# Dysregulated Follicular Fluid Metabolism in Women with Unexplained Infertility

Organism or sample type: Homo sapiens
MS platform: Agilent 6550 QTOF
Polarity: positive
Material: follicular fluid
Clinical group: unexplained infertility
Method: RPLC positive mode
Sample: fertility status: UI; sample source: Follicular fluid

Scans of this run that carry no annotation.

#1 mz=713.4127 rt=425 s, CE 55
216.119 999
159.063 686
123.115 479
115.036 404
285.176 193
202.102 160
298.191 126
128.102 125
170.987 118
102.090 117
101.020 92
242.132 91
199.142 91
228.121 86
284.182 72
184.167 68
162.072 65
325.097 51
437.188 50
163.074 50
255.151 45
651.207 43

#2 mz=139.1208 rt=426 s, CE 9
139.121 999
115.052 88
121.024 22
113.023 14
127.055 11
123.072 7

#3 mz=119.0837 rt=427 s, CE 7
119.084 999
104.060 47
117.068 46
103.053 36
115.054 20
102.923 16

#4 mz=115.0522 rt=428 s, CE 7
115.052 999
114.051 25
114.088 22
113.959 13
115.095 9

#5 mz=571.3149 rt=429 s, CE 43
123.114 999
202.104 969
145.046 314
324.212 311
569.303 234
102.090 185
125.094 140
162.072 137
371.212 130
109.099 101
121.100 84
261.121 71
115.072 70
204.132 64
571.315 63
139.109 59
144.039 54
219.100 51
140.984 50
124.119 47
201.051 46
275.167 43

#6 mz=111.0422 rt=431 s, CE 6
111.042 999
111.080 29
111.146 6

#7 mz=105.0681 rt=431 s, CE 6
105.068 999
103.053 59

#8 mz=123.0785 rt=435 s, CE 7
123.078 999
105.067 43
107.039 12
108.055 10
109.064 6

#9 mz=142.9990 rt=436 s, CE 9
128.059 999
141.067 333
103.053 268
129.065 242
117.068 231
115.051 218
124.932 77
130.072 73
120.022 67
112.046 56
116.057 55
127.027 53
115.084 50
101.025 45
126.042 43
128.083 40
105.067 35

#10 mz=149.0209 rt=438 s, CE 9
149.021 999
121.026 175
121.098 43
121.062 32
109.060 29
105.067 24
133.060 19
101.016 19
122.027 13
105.028 10

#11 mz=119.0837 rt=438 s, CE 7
119.083 999
104.060 22
117.068 14
103.064 5

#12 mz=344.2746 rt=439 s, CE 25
240.228 999
183.172 604
144.098 532
344.272 415
134.026 401
109.098 353
173.059 254
123.113 244
285.203 196
252.087 194
152.112 188
135.077 147
287.197 141
241.227 140
302.139 139
214.174 130
241.115 130
246.145 128
184.179 124
245.142 119
185.112 116
133.105 116

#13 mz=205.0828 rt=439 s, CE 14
149.020 999
149.129 77
191.136 72
116.058 66
129.025 56
148.942 46
133.097 41
146.991 35
110.063 28
121.060 28
159.111 22
111.044 22

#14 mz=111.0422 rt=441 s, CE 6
111.043 999
111.079 117
110.057 18
110.883 11

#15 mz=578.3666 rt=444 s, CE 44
103.074 999
222.086 122
195.069 120
133.084 105
133.096 102
170.100 93
123.117 81
488.312 77
235.116 77
120.057 72
117.088 70
410.126 66
398.332 64
339.174 64
102.089 64
232.961 63
166.069 58
367.194 57
189.923 55
172.119 53
173.130 53
192.099 52

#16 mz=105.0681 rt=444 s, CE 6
105.068 999
103.051 199

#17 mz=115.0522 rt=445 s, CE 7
115.052 999
114.070 188
114.090 56
113.962 25
115.016 22

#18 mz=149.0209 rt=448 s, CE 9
149.020 999
121.026 325
110.059 34
122.070 25
121.097 23
109.063 21
121.062 18
115.031 13

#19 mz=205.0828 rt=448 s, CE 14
149.020 999
150.022 170
118.069 90
129.978 86
190.074 70
123.113 69
170.046 53
205.084 51
192.089 50
171.977 39
187.138 29
142.062 27
191.135 26
151.054 24
107.087 22

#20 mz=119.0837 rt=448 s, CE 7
119.083 999
117.067 70
104.060 51
105.062 32
101.020 29
102.043 11
115.050 8

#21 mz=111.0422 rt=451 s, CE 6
111.042 999
111.078 84
110.066 21

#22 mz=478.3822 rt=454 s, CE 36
133.062 999
119.083 409
105.067 229
125.113 224
147.114 213
273.033 192
240.071 184
181.084 169
141.011 159
376.174 158
476.298 155
174.135 155
107.083 153
402.216 147
128.105 147
153.051 139
245.028 135
134.065 133
159.110 131
198.058 124
111.076 122
171.110 119

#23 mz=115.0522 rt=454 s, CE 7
115.052 999
114.069 54
114.981 28
115.091 13
114.092 7

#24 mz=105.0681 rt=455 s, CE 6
105.068 999
103.053 67
102.043 12
103.074 8

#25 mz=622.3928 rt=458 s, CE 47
103.073 999
133.084 740
102.088 479
119.090 394
312.192 260
494.275 220
267.097 219
143.096 172
281.125 155
421.221 138
528.088 122
171.909 118
493.577 104
356.186 102
167.089 80
144.906 71
277.122 70
221.104 69
584.170 68
455.240 67
265.014 30
131.067 28

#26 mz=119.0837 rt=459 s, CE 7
119.083 999
117.068 61
115.052 29
104.059 18
103.053 15

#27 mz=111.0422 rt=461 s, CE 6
111.042 999
111.079 101
110.060 25
111.356 17
110.809 12

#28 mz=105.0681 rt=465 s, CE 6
105.068 999
103.050 120

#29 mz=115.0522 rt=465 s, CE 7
115.052 999
114.089 64
115.091 27
114.054 25
113.962 14
114.070 13

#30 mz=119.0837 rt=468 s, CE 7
119.083 999
117.068 66
103.053 25

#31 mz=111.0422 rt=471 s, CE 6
111.042 999
111.078 38
111.367 10

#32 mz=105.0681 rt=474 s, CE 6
105.068 999
103.053 17

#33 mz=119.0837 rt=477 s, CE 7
119.084 999
103.053 32
104.062 29
115.053 23
117.068 23
105.067 12

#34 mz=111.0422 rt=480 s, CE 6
111.042 999
111.079 41
111.021 11
110.059 10

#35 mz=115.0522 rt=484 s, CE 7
115.052 999
102.045 32

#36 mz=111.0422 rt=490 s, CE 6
111.042 999
111.078 72
111.018 28
110.066 27

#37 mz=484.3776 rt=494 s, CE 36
184.070 999
104.105 437
124.998 168
166.059 40
105.109 40
102.090 38
185.074 37
123.114 20

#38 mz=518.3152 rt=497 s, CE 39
104.106 999
184.070 615
146.980 230
124.998 177
311.253 114
457.226 79
105.109 78
119.048 50
166.060 34
135.114 30
185.075 29
331.128 29
119.085 24
175.010 24
107.083 23
111.077 22
138.047 22
127.071 21
100.074 21
156.087 21

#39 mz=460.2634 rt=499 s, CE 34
119.083 999
135.079 245
107.083 147
120.087 122
105.067 45
136.081 34
117.064 31
108.085 28
111.040 26
165.085 24

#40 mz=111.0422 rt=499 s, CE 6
111.042 999
111.079 67
110.063 26

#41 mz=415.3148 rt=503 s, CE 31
119.083 999
109.062 195
120.087 71
121.100 43
110.066 42
107.083 37
109.100 34
145.099 32
105.067 32
161.129 28
147.113 26
159.115 26
123.115 26
133.099 24
133.064 24
253.192 24
135.077 24
123.080 24
149.130 21
121.062 21
177.122 20

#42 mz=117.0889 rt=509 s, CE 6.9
115.052 999
104.056 980
115.035 919

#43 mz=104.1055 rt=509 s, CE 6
104.106 999
101.850 122

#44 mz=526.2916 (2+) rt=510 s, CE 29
227.197 999
104.105 796
184.071 392
385.267 353
107.083 269
163.011 215
164.007 205
125.000 191
186.073 183
120.963 177
133.084 167
481.222 161
185.074 158
119.082 146
147.113 143
133.100 141
383.249 139
463.217 134
361.267 107
109.098 88
354.275 82
145.097 81

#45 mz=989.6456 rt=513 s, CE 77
184.070 999
104.105 692
124.998 144
102.088 71
398.228 49
531.238 41
439.054 40
285.235 38
504.383 25

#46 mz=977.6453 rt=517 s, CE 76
184.069 999
104.104 385
125.001 87
166.051 71
105.107 60
464.291 59
187.151 46
472.235 38
482.185 35

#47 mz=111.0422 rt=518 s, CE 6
111.042 999
111.078 96
111.113 16

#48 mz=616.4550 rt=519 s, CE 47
227.197 999
228.201 168
104.105 91
133.084 78
266.179 66
177.121 66
238.995 64
169.080 59
227.154 44
131.071 39
184.170 36
199.165 34
124.108 34
184.070 33
161.106 31
219.038 31
427.201 29
145.049 29
173.130 29
146.980 28
110.033 27
166.060 27

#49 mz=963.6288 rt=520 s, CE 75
104.105 999
184.071 776
185.050 398
466.319 247
181.022 230
202.117 137
960.615 118
121.098 117
148.108 104
185.073 103
144.094 70
240.094 61
449.906 29

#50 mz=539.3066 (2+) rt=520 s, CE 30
104.106 999
184.068 139
479.178 74
240.097 57
537.332 57
105.107 54
502.321 53
526.324 49
258.634 47
279.632 47
455.177 45
313.270 43
181.047 41
227.079 33
234.164 33
509.770 33
107.083 32
343.189 31
120.044 30
192.952 29
129.053 29
181.024 28

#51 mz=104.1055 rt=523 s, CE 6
104.105 999
103.049 25

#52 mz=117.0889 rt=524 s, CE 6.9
103.055 999

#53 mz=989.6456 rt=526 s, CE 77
104.103 999
184.071 910
124.999 366
987.614 87

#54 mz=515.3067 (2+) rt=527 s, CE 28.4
104.106 999
313.268 135
478.319 134
162.942 93
184.071 88
105.107 67
240.093 67
432.191 43
286.935 38
431.181 37
192.954 37
330.266 36
134.089 36
136.928 35
260.922 34
210.525 32
419.178 32
475.217 31
319.609 30
148.534 25
275.969 23
464.264 22

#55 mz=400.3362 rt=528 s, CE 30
109.098 999
144.098 976
269.191 925
296.290 920
219.210 865
400.331 699
123.079 669
296.314 666
211.142 379
228.144 379
135.088 362
271.207 350
235.111 325
199.142 300
111.117 272
114.070 271
223.067 246
381.309 235
127.078 227
129.073 174
293.157 146
165.159 135

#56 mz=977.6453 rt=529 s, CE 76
184.070 999
104.105 758
117.087 120
124.997 96
338.156 90
313.276 78
185.084 72
166.060 60
183.929 53
107.083 52
240.096 43
133.084 42
479.322 33
478.327 24
103.078 21

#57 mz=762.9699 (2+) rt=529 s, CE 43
104.106 999
184.069 173
313.270 123
391.055 102
478.323 62
867.429 54
478.247 53
330.030 46
550.319 39
485.776 38
626.420 37
316.942 31
555.165 31
200.167 27
614.650 27
614.246 27
760.466 27
534.276 25
123.113 25
759.554 20
242.912 20

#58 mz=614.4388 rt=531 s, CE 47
227.197 999
104.106 110
184.072 87
109.098 43
228.203 40
102.089 33
227.143 24
183.165 24
287.177 20

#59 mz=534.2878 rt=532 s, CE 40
104.105 999
184.070 152
125.004 102
195.055 92
274.957 71
532.385 57
122.091 53
163.010 51
117.087 46
102.090 45
235.976 41
258.880 39
327.280 38
416.204 38
133.080 37
532.345 33
121.062 29
196.072 27
477.314 26
399.285 25
233.187 23
196.102 22

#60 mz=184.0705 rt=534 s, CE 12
184.070 999
124.998 819
104.106 58
166.060 35

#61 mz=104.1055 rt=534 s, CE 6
104.105 999
103.053 88
104.166 42

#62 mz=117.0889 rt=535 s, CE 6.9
117.066 999
117.087 392

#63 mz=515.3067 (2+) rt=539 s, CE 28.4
104.106 999
478.319 109
162.944 75
203.042 70
419.181 61
240.093 43
431.179 40
314.275 38
184.067 38
105.107 37
485.769 35
555.178 34
163.014 33
313.265 32
124.999 31
316.947 27
194.036 23
420.195 23
343.330 21
486.270 21
